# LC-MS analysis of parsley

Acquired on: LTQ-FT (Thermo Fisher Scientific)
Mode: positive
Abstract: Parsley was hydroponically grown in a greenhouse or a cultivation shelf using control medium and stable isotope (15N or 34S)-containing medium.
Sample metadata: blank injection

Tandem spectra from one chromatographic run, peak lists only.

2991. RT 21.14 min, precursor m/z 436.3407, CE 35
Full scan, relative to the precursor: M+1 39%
<peaks>
* 390.7062;16
* 392.1362;100
* 418.9543;9
* 419.8584;5
</peaks>

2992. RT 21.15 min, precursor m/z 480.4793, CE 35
<peaks>
* 268.0010;26
* 380.1581;68
* 387.6938;75
* 420.0066;100
* 421.0551;94
* 426.0583;91
* 428.8561;32
* 437.8644;41
* 438.8365;71
* 458.0988;19
* 465.7369;37
</peaks>

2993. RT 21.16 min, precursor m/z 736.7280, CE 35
<peaks>
* 623.3325;96
* 664.3138;100
* 665.2535;98
* 700.2567;68
</peaks>

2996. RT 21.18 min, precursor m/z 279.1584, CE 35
<peaks>
* 148.9367;35
* 167.0430;9
* 204.8042;100
* 232.9147;5
* 238.0067;14
* 261.0479;14
</peaks>

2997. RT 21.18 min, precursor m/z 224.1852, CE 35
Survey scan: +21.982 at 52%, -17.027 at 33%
<peaks>
* 182.8258;71
* 200.8595;5
* 204.0795;5
* 207.0443;100
* 208.1070;39
* 209.9919;5
</peaks>

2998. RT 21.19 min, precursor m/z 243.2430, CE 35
<peaks>
* 135.0817;13
* 141.9288;4
* 152.9086;5
* 159.0235;8
* 169.1042;4
* 183.1829;8
* 198.1654;100
* 200.9841;19
* 202.0060;7
* 207.2430;5
* 225.2334;45
</peaks>

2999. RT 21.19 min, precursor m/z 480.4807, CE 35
<peaks>
* 355.0267;65
* 434.8151;40
* 438.9209;52
* 448.5488;100
* 461.7217;79
* 462.3281;32
* 465.1750;52
* 472.9981;30
</peaks>

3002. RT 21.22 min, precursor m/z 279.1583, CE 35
<peaks>
* 148.9720;28
* 167.0225;7
* 204.7982;100
* 233.0126;5
* 237.8122;21
* 261.1480;13
</peaks>

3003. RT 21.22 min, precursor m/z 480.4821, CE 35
<peaks>
* 184.9185;12
* 292.0408;11
* 369.9295;28
* 382.0949;27
* 391.8170;9
* 418.8471;23
* 434.8623;15
* 439.8535;32
* 451.7278;14
* 459.2434;11
* 461.8588;100
* 463.8164;23
</peaks>

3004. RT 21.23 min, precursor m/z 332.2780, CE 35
<peaks>
* 227.1808;5
* 253.0185;5
* 269.0854;9
* 286.3094;4
* 289.2498;6
* 291.0668;29
* 291.9732;14
* 295.9930;5
* 300.0813;5
* 314.0110;100
</peaks>

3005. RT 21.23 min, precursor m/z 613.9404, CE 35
<peaks>
* 295.8011;23
* 296.9114;36
* 300.1760;16
* 356.3337;28
* 359.0139;47
* 515.7487;19
* 572.6467;23
* 595.8349;100
* 597.3008;30
</peaks>

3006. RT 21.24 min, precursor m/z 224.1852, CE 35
<peaks>
* 178.0059;8
* 182.8359;76
* 207.0295;100
* 208.0819;45
* 210.1599;4
</peaks>

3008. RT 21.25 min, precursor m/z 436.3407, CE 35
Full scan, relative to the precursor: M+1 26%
<peaks>
* 148.9856;6
* 278.9500;5
* 391.2162;100
</peaks>

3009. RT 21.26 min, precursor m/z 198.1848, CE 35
<peaks>
* 67.0090;15
* 68.9607;62
* 71.0679;9
* 72.0606;11
* 81.0151;60
* 82.9509;100
* 85.0648;11
* 85.9785;20
* 92.9350;44
* 95.0326;55
* 95.9694;7
* 97.0156;85
* 99.9398;34
* 107.0279;58
* 108.9950;15
* 111.0317;39
* 114.0122;30
* 120.9944;55
* 123.0772;8
* 124.1670;15
* 125.0511;13
* 128.0244;26
* 134.9951;13
* 138.9562;14
* 156.1325;13
* 163.1134;23
* 180.1618;18
* 181.2145;8
</peaks>

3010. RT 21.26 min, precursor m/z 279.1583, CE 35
<peaks>
* 148.9402;33
* 166.9523;9
* 204.8575;100
* 232.9859;7
* 237.8048;22
* 261.1806;8
</peaks>

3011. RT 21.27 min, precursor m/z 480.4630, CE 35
<peaks>
* 207.0314;15
* 314.2735;22
* 318.9669;12
* 385.1496;27
* 400.1935;10
* 420.1783;11
* 420.9451;25
* 422.1576;13
* 434.2325;22
* 462.0608;26
* 462.8318;100
</peaks>

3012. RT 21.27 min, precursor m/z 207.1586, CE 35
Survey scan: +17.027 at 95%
<peaks>
* 89.0093;16
* 133.0532;52
* 144.9750;30
* 151.0671;100
* 189.2310;12
* 191.0806;5
</peaks>

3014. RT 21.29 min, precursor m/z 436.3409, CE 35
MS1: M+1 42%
<peaks>
* 390.9572;100
</peaks>

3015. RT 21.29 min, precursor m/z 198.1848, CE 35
<peaks>
* 66.9332;11
* 68.9869;47
* 70.9499;10
* 71.9820;22
* 78.9601;20
* 81.0197;40
* 83.0401;100
* 84.8966;8
* 86.0056;23
* 93.0090;39
* 94.9184;43
* 96.0021;9
* 97.0406;89
* 100.0292;31
* 107.0322;47
* 109.0072;13
* 111.1067;26
* 114.0385;40
* 121.0020;54
* 124.1095;8
* 125.0758;13
* 128.1093;28
* 134.9851;17
* 138.1490;7
* 156.1997;14
* 163.1401;10
* 180.1337;23
* 181.1441;9
</peaks>

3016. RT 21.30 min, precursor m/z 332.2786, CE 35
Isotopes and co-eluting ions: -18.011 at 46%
<peaks>
* 123.1356;9
* 169.1702;8
* 170.9167;4
* 226.8178;4
* 242.2928;5
* 253.0645;8
* 255.9853;10
* 268.9901;8
* 272.9271;17
* 285.8062;5
* 287.0330;10
* 290.7747;17
* 297.0717;13
* 302.0162;4
* 308.9792;5
* 313.8713;100
* 314.7370;15
* 317.7022;11
* 320.2409;11
</peaks>

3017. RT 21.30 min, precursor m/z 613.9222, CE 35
<peaks>
* 567.8615;100
* 568.5892;49
* 572.0795;38
* 596.0777;40
* 597.4321;36
* 598.3998;20
* 604.4797;94
</peaks>

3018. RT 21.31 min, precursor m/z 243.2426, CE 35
<peaks>
* 142.0356;6
* 153.1120;5
* 171.1532;5
* 198.1399;100
* 198.8331;5
* 201.0018;25
* 202.0247;15
* 225.0135;63
</peaks>

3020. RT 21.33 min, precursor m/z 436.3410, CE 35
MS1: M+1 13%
<peaks>
* 390.4270;18
* 391.0636;100
</peaks>

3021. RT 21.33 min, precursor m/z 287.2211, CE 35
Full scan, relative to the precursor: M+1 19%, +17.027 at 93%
<peaks>
* 110.9193;15
* 125.1022;15
* 161.2079;8
* 172.9152;4
* 174.8110;25
* 187.0337;8
* 189.1769;7
* 191.2148;5
* 199.1991;12
* 215.0211;4
* 222.9771;14
* 225.1147;29
* 227.2125;13
* 240.9093;10
* 243.0782;7
* 250.7332;9
* 259.1892;17
* 259.9734;5
* 269.0381;100
* 270.9049;24
* 273.0591;9
</peaks>

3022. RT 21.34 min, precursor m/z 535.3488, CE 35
<peaks>
* 265.0657;4
* 267.0609;13
* 281.1964;45
* 519.2888;100
</peaks>

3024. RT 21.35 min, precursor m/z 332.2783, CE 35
<peaks>
* 155.8035;5
* 195.9218;6
* 206.2068;5
* 243.9300;4
* 253.8516;11
* 269.1886;14
* 286.1648;30
* 287.2429;23
* 290.8379;58
* 295.0328;6
* 297.3344;8
* 308.2798;7
* 312.0190;6
* 314.0084;100
* 315.1094;68
* 317.0055;5
* 317.9392;14
</peaks>

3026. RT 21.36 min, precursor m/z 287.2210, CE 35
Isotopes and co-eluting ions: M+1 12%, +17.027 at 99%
<peaks>
* 110.9633;25
* 124.9505;31
* 131.1745;8
* 145.1136;12
* 148.9776;19
* 161.0686;8
* 174.9457;66
* 175.9413;11
* 177.1977;23
* 184.0509;9
* 186.7969;17
* 199.1763;11
* 212.2256;9
* 222.9435;33
* 224.9894;86
* 226.2321;8
* 227.0441;26
* 228.9784;11
* 240.9585;25
* 245.2016;11
* 246.2857;15
* 251.0822;27
* 269.3186;61
* 270.0586;12
* 270.9665;100
* 271.9906;25
* 273.0122;14
* 274.2177;12
</peaks>

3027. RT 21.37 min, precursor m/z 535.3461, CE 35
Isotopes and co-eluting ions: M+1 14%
<peaks>
* 265.0406;5
* 267.1031;10
* 281.0984;36
* 519.2263;100
</peaks>

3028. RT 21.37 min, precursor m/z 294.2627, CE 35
<peaks>
* 249.0334;100
</peaks>

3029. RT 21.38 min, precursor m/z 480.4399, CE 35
<peaks>
* 224.0412;34
* 350.2548;57
* 384.7429;72
* 385.7201;25
* 421.2061;100
* 436.2993;57
* 438.8407;27
* 462.0148;59
* 462.8036;21
</peaks>

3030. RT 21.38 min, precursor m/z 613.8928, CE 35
<peaks>
* 283.0504;82
* 572.7532;65
* 578.8428;44
* 587.5588;89
* 597.0330;100
</peaks>

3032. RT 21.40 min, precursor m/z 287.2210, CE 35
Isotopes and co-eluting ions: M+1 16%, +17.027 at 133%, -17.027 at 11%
<peaks>
* 111.0518;16
* 124.9678;17
* 128.9313;5
* 161.0126;12
* 173.1287;4
* 175.0036;54
* 185.2399;13
* 186.9587;29
* 189.1580;29
* 202.1126;7
* 213.2518;12
* 213.9573;6
* 223.0134;37
* 224.9503;71
* 231.2327;15
* 245.8616;53
* 248.1056;6
* 256.2919;8
* 269.2372;96
* 270.1595;10
* 271.0409;100
* 271.9318;17
* 278.1906;11
</peaks>

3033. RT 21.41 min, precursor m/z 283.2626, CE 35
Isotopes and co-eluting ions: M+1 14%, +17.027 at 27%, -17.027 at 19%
<peaks>
* 80.9326;5
* 95.0021;20
* 107.0145;5
* 109.0000;13
* 121.0874;8
* 123.0568;5
* 135.0913;20
* 137.0858;6
* 143.0420;5
* 149.1513;11
* 151.0880;4
* 177.1319;6
* 191.1752;5
* 213.1396;11
* 241.2428;8
* 241.9959;5
* 247.2557;41
* 265.1689;100
* 267.1006;15
</peaks>

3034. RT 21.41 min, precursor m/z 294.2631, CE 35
<peaks>
* 249.0838;100
* 252.9794;5
</peaks>

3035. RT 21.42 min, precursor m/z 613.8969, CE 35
<peaks>
* 267.0662;32
* 516.3687;26
* 595.4881;23
* 599.1109;100
</peaks>

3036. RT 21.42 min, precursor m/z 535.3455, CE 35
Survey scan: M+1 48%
<peaks>
* 265.1012;5
* 267.1573;9
* 281.1052;40
* 519.2267;100
</peaks>

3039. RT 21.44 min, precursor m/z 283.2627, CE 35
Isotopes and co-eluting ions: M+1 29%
<peaks>
* 92.9742;4
* 94.9284;21
* 97.0564;5
* 107.0828;4
* 109.0217;14
* 121.0585;11
* 135.1008;21
* 149.1622;16
* 151.0728;6
* 163.1490;7
* 165.0112;9
* 169.1180;5
* 191.1252;4
* 213.2239;7
* 227.1548;5
* 236.8823;6
* 241.2711;11
* 241.9305;5
* 247.2993;53
* 265.1174;100
* 267.2492;17
</peaks>

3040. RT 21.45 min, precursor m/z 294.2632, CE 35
<peaks>
* 249.0961;100
* 276.0076;5
</peaks>

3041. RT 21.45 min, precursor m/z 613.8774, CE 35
<peaks>
* 355.0809;62
* 483.9918;26
* 515.9440;40
* 567.2311;35
* 585.6475;100
</peaks>

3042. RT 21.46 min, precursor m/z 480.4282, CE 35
<peaks>
* 346.1126;38
* 383.1585;40
* 421.3957;43
* 433.8699;39
* 434.6644;100
* 439.0059;38
* 443.8344;25
* 444.9359;41
* 451.9424;38
* 455.8466;30
* 462.8200;25
</peaks>

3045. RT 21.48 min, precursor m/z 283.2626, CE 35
<peaks>
* 93.1137;4
* 95.0104;16
* 107.0611;5
* 109.0194;14
* 121.0386;16
* 135.1281;17
* 137.0487;4
* 149.1224;15
* 151.1472;6
* 163.1625;5
* 165.0870;8
* 171.0710;6
* 177.1154;11
* 191.1694;5
* 225.1195;5
* 227.2269;4
* 247.2068;57
* 265.2343;100
* 266.1255;5
* 267.1108;14
* 268.1671;7
</peaks>

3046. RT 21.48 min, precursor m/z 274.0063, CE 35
<peaks>
* 94.9549;9
* 98.9444;10
* 135.1309;32
* 145.1222;5
* 149.1922;22
* 156.9493;9
* 163.1744;52
* 168.9973;5
* 173.0291;19
* 176.2281;5
* 177.1744;24
* 189.0066;12
* 193.7858;4
* 199.1223;16
* 203.0339;19
* 206.9747;10
* 212.9081;8
* 214.8640;9
* 226.1088;23
* 228.0963;44
* 228.8193;22
* 230.9177;13
* 232.8797;44
* 238.1098;14
* 241.1298;11
* 255.0850;41
* 255.8033;100
* 258.0497;5
</peaks>

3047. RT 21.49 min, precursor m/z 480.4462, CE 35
<peaks>
* 188.1807;48
* 306.2242;75
* 419.9895;63
* 421.4528;100
* 434.1107;54
* 440.0169;77
* 461.8715;25
</peaks>

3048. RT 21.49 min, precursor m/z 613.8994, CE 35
<peaks>
* 271.0795;47
* 356.1594;71
* 358.4346;24
* 509.8277;19
* 521.9000;24
* 550.3907;56
* 552.6901;17
* 567.3320;37
* 568.0073;100
* 595.6509;56
* 603.7225;14
</peaks>

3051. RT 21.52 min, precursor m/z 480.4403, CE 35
<peaks>
* 200.2156;37
* 217.1241;22
* 371.1618;14
* 382.3048;42
* 406.0351;100
* 424.3728;58
* 438.7861;33
* 463.1596;96
* 463.9518;61
</peaks>

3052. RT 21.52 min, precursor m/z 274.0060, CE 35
<peaks>
* 87.9115;11
* 94.0757;12
* 97.0054;10
* 121.0975;8
* 122.9750;7
* 161.0075;37
* 161.8609;11
* 163.0660;36
* 172.0615;8
* 175.0272;7
* 177.0196;11
* 185.0770;7
* 201.0309;11
* 212.8742;10
* 215.0432;31
* 217.1646;33
* 219.8416;10
* 229.1422;7
* 232.9898;88
* 239.0078;17
* 242.9967;10
* 245.1996;7
* 247.9181;26
* 251.0680;5
* 253.7875;14
* 255.1520;100
* 256.1156;51
* 257.1489;34
</peaks>

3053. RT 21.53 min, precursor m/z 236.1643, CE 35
<peaks>
* 151.0625;8
* 166.0040;100
</peaks>

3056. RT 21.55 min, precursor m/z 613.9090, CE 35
<peaks>
* 357.1957;24
* 358.9411;18
* 521.5408;41
* 576.1070;41
* 577.7722;55
* 582.0439;100
* 585.2220;40
* 597.1791;12
</peaks>

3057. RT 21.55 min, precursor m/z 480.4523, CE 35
<peaks>
* 397.4340;14
* 417.2234;61
* 420.2848;23
* 431.8968;21
* 434.2807;100
* 438.9542;30
* 445.1422;26
* 459.8424;15
* 463.7673;22
</peaks>

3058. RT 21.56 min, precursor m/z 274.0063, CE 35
<peaks>
* 95.0094;8
* 112.0293;10
* 123.0201;14
* 134.9737;31
* 137.1747;17
* 149.0689;7
* 157.0478;10
* 160.9113;15
* 163.0802;27
* 173.1832;27
* 178.9996;13
* 184.9517;20
* 204.1946;24
* 211.0623;29
* 214.8541;37
* 218.2609;60
* 226.9273;10
* 228.1042;33
* 229.2676;7
* 230.0776;36
* 231.2826;33
* 232.7689;86
* 245.7540;23
* 255.2446;100
* 256.0596;100
* 256.8045;31
</peaks>

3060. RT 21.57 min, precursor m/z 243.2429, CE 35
<peaks>
* 135.1211;11
* 152.8570;4
* 169.1328;6
* 171.0911;7
* 198.2077;100
* 200.8556;9
* 201.9998;17
* 225.1990;40
</peaks>
